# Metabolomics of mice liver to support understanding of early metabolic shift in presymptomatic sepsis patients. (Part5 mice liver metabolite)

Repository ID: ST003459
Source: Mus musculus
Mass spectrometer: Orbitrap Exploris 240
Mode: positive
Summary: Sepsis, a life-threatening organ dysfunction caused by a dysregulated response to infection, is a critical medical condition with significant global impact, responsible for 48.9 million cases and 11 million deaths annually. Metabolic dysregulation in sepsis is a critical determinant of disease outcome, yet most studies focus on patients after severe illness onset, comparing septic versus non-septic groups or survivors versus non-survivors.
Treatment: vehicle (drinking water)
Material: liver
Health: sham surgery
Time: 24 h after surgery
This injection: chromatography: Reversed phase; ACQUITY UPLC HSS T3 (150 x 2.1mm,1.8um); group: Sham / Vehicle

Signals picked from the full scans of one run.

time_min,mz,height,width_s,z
8.41,221.190,8.1e4,3,-
8.41,129.055,7.9e4,9,-
8.41,139.112,7.9e4,3,-
8.43,330.227,3.6e5,3,-
8.43,296.222,2.3e5,3,-
8.43,86.060,2.3e5,5,-
8.43,216.196,1.8e5,3,-
8.43,104.071,1.1e5,3,-
8.43,213.160,8.6e4,6,-
8.43,123.055,8.4e4,22,-
8.44,183.102,4.6e5,5,-
8.44,256.191,3.8e5,3,-
8.44,135.080,2.5e5,5,-
8.44,165.091,2.3e5,4,-
8.44,228.232,1.1e5,25,-
8.44,415.212,9.6e4,4,-
8.44,548.504,8.3e4,4,-
8.44,293.210,7.9e4,10,-
8.45,310.201,7.8e5,3,-
8.45,205.159,4.5e5,3,-
8.45,368.301,4.1e5,3,-
8.45,265.180,2.1e5,4,-
8.45,315.157,1.6e5,3,-
8.45,289.179,1.0e5,5,-
8.45,392.288,7.9e4,14,-
8.46,227.128,1.1e5,23,-
8.46,236.072,1.1e5,36,-
8.46,211.206,9.0e4,12,-
8.46,267.268,9.0e4,24,-
8.46,427.267,9.0e4,20,-
8.46,275.258,8.1e4,16,-
8.46,137.096,8.0e4,6,-
8.47,301.249,6.4e5,4,-
8.47,289.194,2.9e5,3,-
8.47,347.162,1.4e5,3,-
8.47,177.993,1.0e5,23,-
8.47,163.148,9.9e4,11,-
8.48,331.188,8.2e5,3,-
8.48,165.055,3.6e5,4,-
8.48,253.143,2.8e5,5,-
8.48,197.081,2.5e5,4,-
8.48,245.100,1.9e5,58,-
8.48,114.066,9.8e4,5,-
8.48,235.133,9.2e4,3,-
8.48,372.893,8.1e4,6,-
8.48,84.044,8.1e4,9,-
8.49,365.278,7.4e5,3,-
8.49,240.232,3.5e5,3,-
8.49,293.175,1.7e5,3,-
8.49,200.128,8.3e4,14,-
8.50,186.185,3.0e5,5,-
8.50,301.141,1.3e5,41,-
8.50,279.195,1.2e5,4,-
8.50,378.813,1.1e5,25,-
8.50,520.333,8.0e4,9,-
8.51,280.248,6.8e5,3,-
8.51,263.222,4.3e5,5,-
8.51,158.097,8.4e4,12,-
8.52,238.144,6.3e5,3,-
8.52,294.206,4.3e5,4,-
8.52,315.135,3.7e5,4,-
8.52,320.243,3.4e5,6,-
8.52,215.164,1.0e5,5,-
8.52,211.133,9.4e4,25,-
8.54,335.219,1.2e5,3,-
8.54,103.075,8.8e4,9,-
8.54,291.253,8.2e4,22,-
8.55,230.211,4.1e5,5,-
8.55,594.396,1.9e5,3,-
8.55,367.245,1.6e5,5,-
8.55,327.253,1.6e5,3,-
8.55,313.237,1.3e5,6,-
8.55,273.206,1.2e5,3,-
8.55,134.959,8.2e4,6,-
8.55,341.305,7.8e4,6,-
8.56,253.215,2.2e5,8,-
8.56,382.297,1.6e5,6,-
8.56,217.143,1.2e5,25,-
8.56,219.196,9.1e4,3,-
8.57,339.216,1.2e5,3,-
8.58,581.356,1.2e5,3,-
8.58,559.342,1.2e5,3,2
8.58,114.066,8.3e4,11,-
8.59,241.216,1.8e5,35,-
8.59,281.247,1.3e5,41,-
8.59,537.330,1.1e5,3,-
8.60,190.077,1.1e5,37,-
8.60,372.893,8.6e4,9,-
8.60,521.328,8.3e4,5,-
8.61,256.300,8.8e5,4,1
8.61,197.154,8.5e4,10,-
8.61,199.126,8.1e4,15,-
8.62,213.185,1.4e5,40,-
8.62,279.195,1.4e5,3,-
8.62,186.149,1.2e5,24,-
8.62,151.112,1.0e5,22,-
8.62,98.079,7.8e4,13,-
8.63,533.395,1.0e5,3,-
8.63,287.149,9.7e4,16,-
8.63,548.504,7.9e4,14,-
8.64,247.167,1.8e5,3,-
8.64,337.246,1.6e5,5,-
8.64,332.331,1.1e5,3,-
8.64,341.244,1.0e5,7,-
8.66,683.293,1.7e5,53,-
8.66,255.123,1.4e5,3,-
8.66,130.086,1.1e5,47,-
8.66,233.190,1.0e5,9,-
8.66,281.138,1.0e5,3,-
8.66,168.919,9.9e4,24,-
8.66,298.207,9.7e4,19,-
8.66,89.071,8.0e4,15,-
8.67,267.157,7.5e5,4,-
8.67,129.055,6.1e5,3,-
8.67,189.112,5.9e5,4,-
8.67,101.060,3.1e5,5,-
8.67,316.321,2.2e5,3,-
8.67,323.222,1.5e5,3,-
8.67,133.050,1.2e5,3,-
8.67,437.194,1.1e5,3,-
8.67,512.795,9.6e4,10,-
8.68,298.877,1.3e5,40,-
8.68,415.211,1.0e5,10,-
8.69,332.280,5.3e5,3,-
8.69,337.235,4.8e5,3,-
8.69,279.232,4.6e5,4,-
8.69,297.242,4.5e5,4,-
8.69,315.253,3.5e5,3,-
8.69,163.148,1.2e5,3,-
8.69,263.889,1.1e5,43,-
8.69,699.266,8.2e4,13,-
8.70,382.295,4.7e5,3,-
8.70,181.159,1.8e5,4,-
8.70,404.277,1.3e5,3,-
8.70,99.080,8.5e4,14,-
8.71,315.264,7.7e5,6,1
8.71,499.314,8.1e4,5,-
8.72,685.436,1.4e5,52,-
8.72,221.190,1.2e5,6,-
8.72,354.270,8.0e4,3,-
8.73,186.185,2.5e5,3,-
8.73,330.300,1.2e5,3,-
8.73,253.143,8.4e4,5,-
8.73,135.117,8.3e4,4,-
8.74,219.174,3.8e5,8,-
8.74,288.253,2.0e5,5,-
8.75,212.201,5.1e5,5,-
8.75,279.204,3.7e5,3,-
8.75,163.075,3.1e5,5,-
8.77,161.096,5.0e5,4,-
8.77,98.984,3.4e5,3,-
8.77,177.127,3.2e5,6,-
8.77,211.109,2.3e5,4,-
8.77,193.122,2.1e5,7,-
8.77,332.292,2.0e5,5,-
8.77,155.047,1.6e5,3,-
8.77,159.117,1.5e5,3,-
8.77,553.407,1.4e5,14,-
8.78,304.175,1.7e5,72,-
8.78,322.952,1.0e5,23,-
8.79,269.211,2.4e5,3,-
8.79,388.254,1.6e5,79,-
8.79,341.305,1.3e5,14,-
8.79,520.333,1.2e5,11,-
8.80,759.573,9.8e5,6,-
8.80,457.358,5.3e5,4,-
8.80,474.354,4.8e5,4,-
8.80,497.272,3.6e5,3,-
8.80,308.900,2.2e5,68,-
8.80,681.996,2.2e5,5,-
8.80,635.151,2.1e5,5,-
8.80,215.093,1.7e5,24,-
8.80,177.993,1.7e5,33,-
8.80,141.091,1.2e5,46,-
8.80,188.128,1.2e5,6,-
8.81,879.551,8.6e5,3,1
8.81,863.586,7.8e5,3,1
8.81,93.628,6.4e5,3,-
8.81,581.232,5.5e5,4,1
8.81,413.320,5.3e5,3,-
8.81,94.180,5.3e5,3,-
8.81,868.656,5.1e5,3,-
8.81,412.336,5.1e5,3,-
8.81,93.853,4.9e5,3,-
8.81,869.660,4.6e5,3,-
8.81,503.290,4.6e5,4,-
8.81,613.169,4.3e5,4,-
8.81,513.245,4.1e5,4,-
8.81,107.588,3.8e5,3,-
8.81,657.928,3.8e5,3,-
8.81,394.303,3.4e5,3,-
8.81,499.265,2.5e5,3,-
8.81,603.213,2.5e5,3,-
8.81,271.238,2.4e5,3,-
8.81,601.385,2.0e5,3,-
8.81,172.153,1.8e5,25,-
8.81,174.128,1.7e5,75,-
8.81,136.022,1.6e5,16,-
8.81,530.283,1.4e5,3,-
8.81,116.071,1.2e5,51,-
